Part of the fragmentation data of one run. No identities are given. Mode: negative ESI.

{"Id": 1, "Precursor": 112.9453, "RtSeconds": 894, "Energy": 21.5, "mz_values": [68.9943], "intensity_values": [100]}

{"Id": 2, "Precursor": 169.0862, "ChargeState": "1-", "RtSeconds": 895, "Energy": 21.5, "mz_values": [53.0006, 71.0488, 125.0596, 125.0958, 169.0863], "intensity_values": [10, 9, 15, 100, 53]}

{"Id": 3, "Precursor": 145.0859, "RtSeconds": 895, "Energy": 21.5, "mz_values": [83.0487, 99.9244, 100.9322, 101.0593, 101.9324, 115.9194, 116.9194, 116.9272, 145.0858], "intensity_values": [6, 4, 37, 6, 4, 100, 10, 4, 3]}

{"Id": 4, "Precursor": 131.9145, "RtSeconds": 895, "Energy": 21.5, "mz_values": [99.9245, 100.9322, 115.9194], "intensity_values": [7, 7, 100]}

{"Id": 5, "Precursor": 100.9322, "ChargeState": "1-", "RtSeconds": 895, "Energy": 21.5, "mz_values": [83.9294, 100.9322], "intensity_values": [1, 100]}

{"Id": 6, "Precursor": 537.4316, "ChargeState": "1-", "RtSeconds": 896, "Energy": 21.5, "mz_values": [59.7160, 97.2638, 97.2692, 124.1611, 219.3736, 537.4316], "intensity_values": [5, 1, 1, 1, 1, 100]}

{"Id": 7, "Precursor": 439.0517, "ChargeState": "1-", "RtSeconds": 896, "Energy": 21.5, "mz_values": [68.9942, 69.9652, 69.9696, 92.0865, 112.9842, 256.8387, 325.0593, 350.3659], "intensity_values": [5, 23, 37, 6, 70, 7, 100, 6]}

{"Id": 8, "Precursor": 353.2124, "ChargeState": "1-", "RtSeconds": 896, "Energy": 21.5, "mz_values": [178.0748, 203.0962, 353.2126], "intensity_values": [3, 3, 100]}

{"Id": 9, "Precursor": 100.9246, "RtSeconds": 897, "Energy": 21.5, "mz_values": [83.9292, 100.9246], "intensity_values": [2, 100]}

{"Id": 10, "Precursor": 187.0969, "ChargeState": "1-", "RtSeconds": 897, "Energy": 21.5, "mz_values": [99.9244, 115.9191, 125.0959, 126.0991, 142.8971, 143.8977, 158.8920, 159.8928, 161.9837, 187.0969], "intensity_values": [3, 2, 46, 4, 8, 12, 12, 19, 2, 100]}

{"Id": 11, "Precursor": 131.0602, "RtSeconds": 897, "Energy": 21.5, "mz_values": [76.9189, 85.0644, 87.0439, 99.9245, 113.9249, 131.0603], "intensity_values": [2, 5, 16, 9, 37, 100]}

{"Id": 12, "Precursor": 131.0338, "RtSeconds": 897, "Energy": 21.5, "mz_values": [85.0646, 87.0439, 99.9244, 112.1334, 113.9250, 131.0338], "intensity_values": [13, 25, 35, 6, 100, 15]}

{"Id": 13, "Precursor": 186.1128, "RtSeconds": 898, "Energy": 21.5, "mz_values": [59.0121, 125.0959, 139.9608, 142.8969, 145.0484, 158.8915, 186.1128], "intensity_values": [3, 56, 3, 10, 4, 17, 100]}

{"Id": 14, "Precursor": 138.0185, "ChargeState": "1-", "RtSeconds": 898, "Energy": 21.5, "mz_values": [50.9946, 66.9632, 78.8737, 104.9718, 108.0203, 138.0185], "intensity_values": [3, 3, 2, 2, 13, 100]}

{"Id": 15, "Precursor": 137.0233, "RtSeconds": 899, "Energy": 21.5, "mz_values": [93.0332, 108.0204, 137.0234], "intensity_values": [98, 8, 100]}

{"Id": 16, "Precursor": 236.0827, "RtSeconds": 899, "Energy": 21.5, "mz_values": [91.9300, 103.9191, 145.9301, 167.0379, 174.0091, 176.0244, 178.0402, 181.0657, 192.1176, 236.0836], "intensity_values": [31, 20, 12, 8, 22, 100, 90, 8, 10, 20]}

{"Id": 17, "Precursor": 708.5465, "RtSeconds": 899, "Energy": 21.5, "mz_values": [241.2172, 287.2865, 288.2928, 438.2625, 708.5447], "intensity_values": [46, 100, 34, 10, 38]}

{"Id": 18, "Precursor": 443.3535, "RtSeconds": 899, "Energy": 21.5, "mz_values": [52.0033, 112.9836, 122.0514, 345.6787, 443.3532], "intensity_values": [1, 1, 1, 1, 100]}

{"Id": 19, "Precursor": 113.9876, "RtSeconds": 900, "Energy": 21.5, "mz_values": [68.9943, 69.9976, 97.9298, 113.9876], "intensity_values": [100, 88, 26, 20]}

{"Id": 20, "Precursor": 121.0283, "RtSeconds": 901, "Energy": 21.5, "mz_values": [94.0285, 102.1399, 106.0252, 121.0282], "intensity_values": [3, 3, 3, 100]}

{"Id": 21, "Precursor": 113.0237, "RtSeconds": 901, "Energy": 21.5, "mz_values": [68.9943], "intensity_values": [100]}

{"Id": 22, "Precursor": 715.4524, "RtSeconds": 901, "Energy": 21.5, "mz_values": [68.9143, 68.9186, 163.0326, 255.2340, 279.2329, 280.2364, 477.2208], "intensity_values": [14, 4, 100, 5, 12, 11, 9]}

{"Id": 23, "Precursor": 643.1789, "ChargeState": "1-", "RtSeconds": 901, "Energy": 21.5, "mz_values": [50.9278, 100.9320, 115.9195, 129.1608, 158.9744, 327.3853, 472.0053, 636.6763], "intensity_values": [5, 24, 43, 6, 100, 5, 6, 7]}

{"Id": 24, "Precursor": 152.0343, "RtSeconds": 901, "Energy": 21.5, "mz_values": [61.0357, 91.9300, 92.9276, 93.9458, 152.0342], "intensity_values": [6, 22, 7, 9, 100]}

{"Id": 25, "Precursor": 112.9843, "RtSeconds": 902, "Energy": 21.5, "mz_values": [68.9943, 112.9843], "intensity_values": [100, 10]}

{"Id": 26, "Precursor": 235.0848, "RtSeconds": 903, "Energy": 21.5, "mz_values": [89.9246, 90.9321, 91.9300, 106.9269, 128.9847, 145.0158, 146.9589, 154.8783, 173.0107, 219.8426], "intensity_values": [14, 44, 14, 21, 16, 100, 35, 17, 18, 13]}

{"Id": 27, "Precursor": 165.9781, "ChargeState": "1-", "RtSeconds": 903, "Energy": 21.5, "mz_values": [57.9745, 134.0058, 165.9781], "intensity_values": [1, 1, 100]}

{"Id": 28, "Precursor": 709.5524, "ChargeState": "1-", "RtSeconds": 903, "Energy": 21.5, "mz_values": [241.2171, 288.2927, 438.2628, 709.5523], "intensity_values": [33, 100, 8, 44]}

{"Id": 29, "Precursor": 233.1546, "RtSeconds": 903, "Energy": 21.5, "mz_values": [52.9897, 83.0485, 188.9427, 219.2540, 219.2724, 233.1542], "intensity_values": [1, 1, 1, 2, 1, 100]}

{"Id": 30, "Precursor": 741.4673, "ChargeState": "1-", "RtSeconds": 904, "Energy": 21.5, "mz_values": [163.0326, 477.2216], "intensity_values": [100, 8]}

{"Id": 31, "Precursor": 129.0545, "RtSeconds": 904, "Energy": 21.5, "mz_values": [84.9371, 84.9835, 85.0279, 92.0001, 99.9243, 129.0547], "intensity_values": [30, 65, 52, 23, 100, 30]}

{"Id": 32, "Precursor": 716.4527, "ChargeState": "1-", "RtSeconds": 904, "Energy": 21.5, "mz_values": [163.0326, 164.0362, 280.2362, 478.2249], "intensity_values": [100, 19, 4, 7]}

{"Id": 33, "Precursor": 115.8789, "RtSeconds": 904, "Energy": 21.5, "mz_values": [70.5826, 99.9244], "intensity_values": [12, 100]}

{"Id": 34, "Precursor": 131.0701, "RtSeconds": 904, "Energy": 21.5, "mz_values": [85.0643, 87.0435, 99.9242, 113.9250], "intensity_values": [11, 26, 36, 100]}

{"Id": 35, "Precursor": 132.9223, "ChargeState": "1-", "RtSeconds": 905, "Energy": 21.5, "mz_values": [100.9323, 115.9194, 116.9197, 132.9223], "intensity_values": [9, 100, 4, 21]}

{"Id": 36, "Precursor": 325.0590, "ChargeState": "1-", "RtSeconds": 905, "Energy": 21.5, "mz_values": [161.0167, 162.0247, 163.0325, 325.0589], "intensity_values": [1, 31, 16, 100]}

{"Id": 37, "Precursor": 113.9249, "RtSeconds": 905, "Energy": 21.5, "mz_values": [68.9943, 69.9976, 71.0428, 97.9300, 113.9249], "intensity_values": [47, 41, 4, 13, 100]}

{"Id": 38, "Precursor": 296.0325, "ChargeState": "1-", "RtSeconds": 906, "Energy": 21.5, "mz_values": [200.8561, 217.1656, 230.7366, 243.0372, 292.1985, 296.0323], "intensity_values": [3, 3, 3, 3, 3, 100]}

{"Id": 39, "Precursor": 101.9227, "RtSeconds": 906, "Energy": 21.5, "mz_values": [99.9244, 101.9227], "intensity_values": [100, 91]}

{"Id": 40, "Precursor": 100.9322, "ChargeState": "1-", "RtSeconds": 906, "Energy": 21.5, "mz_values": [99.9244, 100.8985, 100.9247, 100.9322], "intensity_values": [28, 1, 25, 100]}

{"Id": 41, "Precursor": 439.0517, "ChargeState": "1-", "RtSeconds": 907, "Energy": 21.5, "mz_values": [68.9942, 112.9842, 325.0590], "intensity_values": [6, 71, 100]}

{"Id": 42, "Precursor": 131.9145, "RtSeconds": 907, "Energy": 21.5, "mz_values": [99.9244, 100.9321, 115.9194], "intensity_values": [8, 6, 100]}

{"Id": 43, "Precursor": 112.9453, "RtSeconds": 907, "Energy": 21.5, "mz_values": [68.9943], "intensity_values": [100]}

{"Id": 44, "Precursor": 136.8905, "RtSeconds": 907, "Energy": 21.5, "mz_values": [70.9411, 70.9454, 92.0585, 93.0331, 136.8905], "intensity_values": [6, 10, 3, 43, 100]}

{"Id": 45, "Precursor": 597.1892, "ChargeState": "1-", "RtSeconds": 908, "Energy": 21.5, "mz_values": [50.0237, 50.9736, 63.0330, 77.0395, 100.9321, 112.9842, 115.9195, 158.9746], "intensity_values": [5, 5, 5, 5, 12, 13, 44, 100]}

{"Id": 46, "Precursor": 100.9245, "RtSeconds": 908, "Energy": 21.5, "mz_values": [99.9244, 100.8986, 100.9247, 100.9322, 100.9623], "intensity_values": [32, 1, 30, 100, 1]}

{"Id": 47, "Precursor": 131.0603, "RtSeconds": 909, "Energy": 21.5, "mz_values": [69.0331, 85.0644, 87.0438, 99.9245, 113.0230, 113.9250, 131.0604], "intensity_values": [3, 3, 16, 20, 4, 70, 100]}

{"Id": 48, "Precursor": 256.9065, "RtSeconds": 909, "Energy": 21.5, "mz_values": [68.9670, 68.9711, 112.9841, 137.9854, 173.9712, 198.8638, 231.2752, 235.2149], "intensity_values": [79, 10, 4, 3, 4, 100, 3, 3]}

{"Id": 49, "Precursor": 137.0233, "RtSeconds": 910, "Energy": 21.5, "mz_values": [53.9323, 93.0332, 108.0204, 131.8449, 137.0232], "intensity_values": [7, 100, 8, 7, 93]}

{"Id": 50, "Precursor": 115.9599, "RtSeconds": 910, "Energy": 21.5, "mz_values": [99.9244, 100.9244, 115.9599], "intensity_values": [100, 5, 5]}

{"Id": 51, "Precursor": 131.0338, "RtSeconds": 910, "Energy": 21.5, "mz_values": [85.0643, 87.0436, 93.8667, 99.9243, 103.0123, 113.0226, 113.9249, 120.1623, 131.0337], "intensity_values": [6, 23, 4, 24, 4, 4, 100, 4, 11]}

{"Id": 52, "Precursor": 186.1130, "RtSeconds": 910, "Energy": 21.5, "mz_values": [93.0173, 115.9194, 125.0960, 139.8888, 142.8975, 158.8924, 177.1765, 186.1127], "intensity_values": [4, 4, 54, 4, 16, 27, 3, 100]}

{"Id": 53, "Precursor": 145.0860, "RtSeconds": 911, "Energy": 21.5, "mz_values": [99.9241, 100.9322, 101.9323, 115.9194, 116.9193, 116.9271], "intensity_values": [6, 66, 9, 100, 11, 5]}

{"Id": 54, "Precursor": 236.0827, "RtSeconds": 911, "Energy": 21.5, "mz_values": [87.9237, 91.9298, 101.1290, 103.9188, 174.0091, 176.0245, 178.0403, 190.9279, 204.8578, 236.0829], "intensity_values": [10, 29, 10, 30, 17, 100, 99, 12, 10, 28]}

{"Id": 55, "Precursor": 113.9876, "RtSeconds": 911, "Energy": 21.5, "mz_values": [68.9943, 69.9976, 97.9299, 113.9877], "intensity_values": [100, 79, 25, 18]}

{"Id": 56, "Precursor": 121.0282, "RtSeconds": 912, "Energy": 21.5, "mz_values": [65.1489, 71.6645, 94.0284, 97.2641, 97.2700, 121.0282], "intensity_values": [3, 3, 3, 7, 6, 100]}

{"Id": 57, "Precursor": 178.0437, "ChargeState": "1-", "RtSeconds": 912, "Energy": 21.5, "mz_values": [70.0249, 70.0293, 134.8739, 134.9863, 160.8176, 161.8886, 162.0246, 171.0400, 174.0087, 178.0435], "intensity_values": [27, 18, 7, 7, 6, 13, 59, 6, 5, 100]}

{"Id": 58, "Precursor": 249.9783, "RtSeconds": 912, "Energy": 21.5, "mz_values": [132.1500, 204.9792], "intensity_values": [61, 100]}

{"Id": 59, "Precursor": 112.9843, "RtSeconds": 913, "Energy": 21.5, "mz_values": [68.9943, 112.9843], "intensity_values": [100, 10]}

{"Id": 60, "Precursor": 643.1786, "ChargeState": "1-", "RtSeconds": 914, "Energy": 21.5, "mz_values": [100.9322, 115.9195, 158.9746, 622.4342], "intensity_values": [18, 55, 100, 3]}

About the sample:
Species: Solanum lycopersicum
Acquired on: Thermo Q Exactive Plus Orbitrap
Study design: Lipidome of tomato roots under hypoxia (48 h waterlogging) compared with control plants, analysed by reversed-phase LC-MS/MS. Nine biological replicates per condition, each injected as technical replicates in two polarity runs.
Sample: method: C30 reversed phase, negative mode; strain: Moneymaker; treatment: control (no waterlogging); extract: isopropanol/chloroform/methanol lipid extraction; material: roots
Data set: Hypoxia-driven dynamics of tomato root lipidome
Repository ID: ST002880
